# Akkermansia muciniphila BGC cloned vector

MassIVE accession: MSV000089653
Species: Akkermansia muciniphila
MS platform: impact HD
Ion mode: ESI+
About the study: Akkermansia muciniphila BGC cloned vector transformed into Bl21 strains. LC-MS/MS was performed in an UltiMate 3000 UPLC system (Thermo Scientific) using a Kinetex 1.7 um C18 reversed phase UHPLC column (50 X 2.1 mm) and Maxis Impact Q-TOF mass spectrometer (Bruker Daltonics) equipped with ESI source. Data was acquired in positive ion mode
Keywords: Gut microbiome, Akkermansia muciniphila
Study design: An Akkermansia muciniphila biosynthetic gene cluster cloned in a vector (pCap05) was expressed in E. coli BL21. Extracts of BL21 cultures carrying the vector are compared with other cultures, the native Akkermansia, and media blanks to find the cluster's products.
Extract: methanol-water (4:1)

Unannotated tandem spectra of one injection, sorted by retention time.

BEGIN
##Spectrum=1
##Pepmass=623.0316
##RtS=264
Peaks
• 287.948(39)
• 289.945(50)
• 291.939(43)
• 331.952(72)
• 351.959(67)
• 393.970(173)
• 413.976(105)
• 415.972(120)
• 455.987(164)
• 457.986(36)
• 475.993(185)
• 477.988(322)
• 540.006(881)
• 541.009(119)
• 558.017(289)
• 623.032(999)
END

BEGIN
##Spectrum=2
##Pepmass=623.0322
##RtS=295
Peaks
• 289.944(66)
• 331.954(96)
• 351.959(55)
• 393.971(171)
• 395.969(39)
• 413.977(112)
• 415.973(105)
• 455.987(157)
• 457.984(47)
• 475.993(192)
• 477.990(328)
• 478.986(36)
• 540.006(822)
• 541.009(101)
• 558.016(276)
• 623.033(999)
END

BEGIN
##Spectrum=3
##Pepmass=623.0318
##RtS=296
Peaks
• 289.945(55)
• 329.957(43)
• 331.954(95)
• 333.949(37)
• 351.960(59)
• 353.955(52)
• 393.971(170)
• 413.977(112)
• 415.973(95)
• 455.986(141)
• 457.984(42)
• 475.992(167)
• 477.989(293)
• 478.992(33)
• 540.005(797)
• 541.009(106)
• 558.016(223)
• 623.032(999)
END

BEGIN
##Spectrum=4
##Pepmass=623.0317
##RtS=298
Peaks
• 125.992(36)
• 287.949(35)
• 289.942(49)
• 331.953(78)
• 351.961(56)
• 393.971(159)
• 413.977(86)
• 415.973(101)
• 455.989(125)
• 457.981(40)
• 475.992(190)
• 477.989(278)
• 540.006(744)
• 541.008(99)
• 558.017(255)
• 623.032(999)
END

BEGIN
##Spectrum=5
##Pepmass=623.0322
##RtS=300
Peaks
• 289.943(56)
• 331.953(89)
• 351.961(48)
• 353.955(41)
• 393.971(182)
• 395.965(39)
• 413.977(117)
• 415.973(101)
• 455.987(159)
• 457.984(50)
• 475.994(179)
• 477.989(300)
• 478.985(38)
• 540.006(814)
• 541.009(90)
• 558.016(248)
• 623.033(999)
END

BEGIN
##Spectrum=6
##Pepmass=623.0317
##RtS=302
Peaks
• 289.941(46)
• 291.939(34)
• 331.953(61)
• 351.960(53)
• 393.971(128)
• 413.976(90)
• 415.973(99)
• 455.987(125)
• 457.984(38)
• 475.994(160)
• 477.990(249)
• 478.986(34)
• 540.006(721)
• 541.009(60)
• 558.016(232)
• 623.032(999)
END

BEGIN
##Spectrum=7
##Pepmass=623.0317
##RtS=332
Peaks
• 289.943(41)
• 291.938(38)
• 331.955(104)
• 349.966(38)
• 351.961(74)
• 373.967(50)
• 393.971(188)
• 413.976(111)
• 415.972(133)
• 455.987(162)
• 457.983(46)
• 475.994(168)
• 477.989(306)
• 478.984(38)
• 540.006(806)
• 541.009(102)
• 558.018(239)
• 623.033(999)
END

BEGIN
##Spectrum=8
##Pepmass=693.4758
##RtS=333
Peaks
• 239.240(33)
• 549.485(153)
• 550.485(49)
• 551.491(42)
• 693.477(999)
END

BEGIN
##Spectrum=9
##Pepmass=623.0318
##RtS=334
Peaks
• 289.945(54)
• 331.954(90)
• 333.950(35)
• 351.960(79)
• 391.977(34)
• 393.971(160)
• 413.977(91)
• 415.973(123)
• 455.987(173)
• 457.986(40)
• 475.993(170)
• 477.989(289)
• 540.006(837)
• 541.009(93)
• 558.017(235)
• 623.032(999)
END

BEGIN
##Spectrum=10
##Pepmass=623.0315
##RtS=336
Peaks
• 287.948(40)
• 289.943(54)
• 331.952(81)
• 351.960(73)
• 353.956(38)
• 393.971(167)
• 413.976(111)
• 415.973(111)
• 455.988(171)
• 457.982(47)
• 475.993(167)
• 477.989(326)
• 478.991(47)
• 540.006(829)
• 541.012(106)
• 558.017(244)
• 559.018(37)
• 623.032(999)
END

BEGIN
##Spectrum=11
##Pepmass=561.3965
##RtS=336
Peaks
• 559.147(381)
• 561.398(999)
END

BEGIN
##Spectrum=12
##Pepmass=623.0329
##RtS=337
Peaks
• 287.948(40)
• 289.943(42)
• 291.938(59)
• 331.955(89)
• 351.962(64)
• 353.957(37)
• 393.971(169)
• 413.977(102)
• 415.971(110)
• 455.988(150)
• 457.984(56)
• 475.994(148)
• 477.989(325)
• 540.006(757)
• 541.009(103)
• 558.015(231)
• 623.032(999)
END
